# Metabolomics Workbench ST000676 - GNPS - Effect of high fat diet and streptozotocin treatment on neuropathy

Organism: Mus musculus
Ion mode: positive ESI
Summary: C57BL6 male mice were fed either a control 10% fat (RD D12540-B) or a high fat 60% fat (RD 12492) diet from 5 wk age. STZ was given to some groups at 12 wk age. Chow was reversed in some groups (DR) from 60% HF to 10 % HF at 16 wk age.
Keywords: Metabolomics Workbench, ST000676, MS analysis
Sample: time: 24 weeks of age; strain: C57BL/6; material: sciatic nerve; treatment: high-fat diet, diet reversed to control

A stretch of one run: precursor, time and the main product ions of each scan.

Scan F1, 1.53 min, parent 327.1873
267.1634:999 327.1891:204 98.9846:192 174.9930:127 250.9995:118 309.2767:113 285.1776:91 119.0863:75 215.0239:58 153.0696:44 251.0429:42 152.0651:38 268.1617:37 295.2205:32

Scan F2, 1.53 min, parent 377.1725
377.1685:999 256.9621:205 159.1159:90 309.1911:35 261.0371:27 217.0561:23 133.0666:17 144.0948:13 317.0106:13 227.0918:11 98.9772:11 317.2152:11 160.9899:9 214.9490:9

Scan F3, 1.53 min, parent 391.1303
149.0222:999 391.1297:373 167.0333:126 279.1561:119 261.1443:39 350.1740:31 113.1321:25 57.0712:16 71.0854:13 121.0253:12 263.2451:11

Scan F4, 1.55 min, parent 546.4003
546.3984:999 529.3684:466 184.0738:341 291.2317:89 133.0845:72 247.2039:67 403.2229:64 426.1483:52 459.2393:50 528.3253:44 466.4219:39 528.3592:36 441.2188:34 166.0586:30

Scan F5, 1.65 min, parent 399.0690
296.2986:999 338.9702:643 317.1140:347 59.0613:344 199.0708:309 299.1683:281 85.0296:208 339.1983:166 281.1768:151 381.3232:141 381.3016:106 256.9665:101 341.2706:67 125.0932:61

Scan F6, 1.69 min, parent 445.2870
445.2892:999 389.1274:357 85.0298:236 223.0531:109 333.0621:106 335.1815:83 279.1141:74 368.2837:70 271.2081:59 145.0503:58 86.0332:51

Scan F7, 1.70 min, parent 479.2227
479.2233:999 437.1757:744 436.1750:249 462.1862:240 231.0075:214 229.0025:194 183.0430:144 230.0080:119 406.1373:113 185.0456:110 381.0963:91 339.2922:82 184.0425:73 165.0307:71

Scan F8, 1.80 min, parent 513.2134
457.1516:999 513.2122:592 250.9838:106 496.3942:41 327.2014:29 328.2032:28 187.0118:14 393.1785:14 133.0856:12

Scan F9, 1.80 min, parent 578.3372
578.3369:999 518.2551:927 457.2016:864 88.1132:118 533.2905:74 475.2191:46 517.1627:40 102.1281:37 119.0853:36 321.2088:28 491.2365:24 517.2335:22 435.1664:19 229.0012:17

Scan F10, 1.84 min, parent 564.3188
564.3209:999 88.1136:218 547.2757:148 413.1914:63 477.2172:55 435.1671:53 504.2822:53 279.1241:47 74.0971:25 228.9995:23 119.0843:22 504.2714:20 133.0638:20 235.1458:17

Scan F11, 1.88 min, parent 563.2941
503.2853:999 504.2440:497 503.2437:393 518.2648:341 285.1676:291 518.2485:277 518.2893:260 462.2943:249 339.2865:241 502.2637:233 459.1883:159 119.0850:133 105.1103:122 225.0959:120

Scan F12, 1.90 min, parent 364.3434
364.3432:999 151.0966:132 251.0540:118 252.0508:87 347.1816:64 319.2808:51 156.1382:50 347.2434:43 86.0737:43 329.2012:31 329.2621:26 227.1946:26 196.1252:24 129.0945:20
